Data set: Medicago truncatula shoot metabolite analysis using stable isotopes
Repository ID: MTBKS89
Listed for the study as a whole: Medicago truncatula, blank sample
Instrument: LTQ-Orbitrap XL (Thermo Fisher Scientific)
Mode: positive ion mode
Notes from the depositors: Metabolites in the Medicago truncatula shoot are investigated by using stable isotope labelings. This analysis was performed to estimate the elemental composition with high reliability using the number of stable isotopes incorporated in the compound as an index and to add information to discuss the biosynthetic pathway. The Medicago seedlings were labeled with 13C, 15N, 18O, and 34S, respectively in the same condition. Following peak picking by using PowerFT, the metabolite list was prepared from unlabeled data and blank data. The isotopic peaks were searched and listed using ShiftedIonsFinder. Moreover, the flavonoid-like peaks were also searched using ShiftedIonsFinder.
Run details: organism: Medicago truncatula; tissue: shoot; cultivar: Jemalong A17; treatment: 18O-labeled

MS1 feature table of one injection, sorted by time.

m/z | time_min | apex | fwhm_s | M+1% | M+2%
125.986 | 5.11 | 3.6e5 | 7 | 4 | -
167.013 | 5.11 | 2.9e5 | 14 | 5 | -
133.061 | 5.11 | 1.1e5 | 14 | - | -
151.035 | 5.14 | 3.2e5 | 14 | 13 | 14
102.055 | 5.14 | 3.1e5 | 9 | - | -
324.247 | 5.14 | 3.0e5 | 8 | 12 | -
158.003 | 5.14 | 1.7e5 | 14 | - | -
116.071 | 5.14 | 1.5e5 | 14 | 7 | -
102.034 | 5.14 | 1.2e5 | 12 | - | -
186.956 | 5.14 | 1.2e5 | 14 | - | -
154.159 | 5.14 | 1.0e5 | 14 | 12 | -
130.086 | 5.17 | 5.2e5 | 9 | 6 | -
391.284 | 5.17 | 3.6e5 | 15 | 24 | -
103.050 | 5.17 | 2.2e5 | 13 | - | -
113.132 | 5.17 | 2.0e5 | 13 | 9 | -
110.009 | 5.17 | 2.0e5 | 11 | 13 | 15
119.107 | 5.17 | 1.5e5 | 13 | 9 | 7
117.044 | 5.17 | 1.4e5 | 17 | - | -
115.087 | 5.17 | 1.4e5 | 10 | - | -
371.316 | 5.17 | 1.1e5 | 15 | 22 | -
309.166 | 5.17 | 9.5e4 | 9 | 12 | -
297.228 | 5.17 | 9.5e4 | 10 | - | -
163.133 | 5.19 | 3.4e5 | 13 | 9 | -
179.070 | 5.19 | 1.5e5 | 13 | 10 | -
171.149 | 5.19 | 1.4e5 | 14 | 12 | -
116.047 | 5.19 | 1.3e5 | 15 | - | -
261.251 | 5.22 | 3.8e5 | 14 | 10 | -
153.111 | 5.25 | 5.9e5 | 9 | 6 | -
115.050 | 5.25 | 5.3e5 | 14 | - | -
195.088 | 5.25 | 2.7e5 | 14 | - | -
185.115 | 5.25 | 2.0e5 | 11 | - | -
169.095 | 5.25 | 1.4e5 | 8 | 9 | -
132.126 | 5.27 | 2.2e5 | 14 | - | -
124.037 | 5.27 | 2.0e5 | 11 | - | -
207.051 | 5.27 | 1.4e5 | 9 | - | -
131.133 | 5.27 | 1.4e5 | 11 | - | -
186.056 | 5.27 | 1.3e5 | 9 | - | -
226.952 | 5.27 | 1.3e5 | 11 | - | -
305.060 | 5.27 | 1.1e5 | 8 | - | -
158.964 | 5.30 | 1.7e5 | 11 | - | -
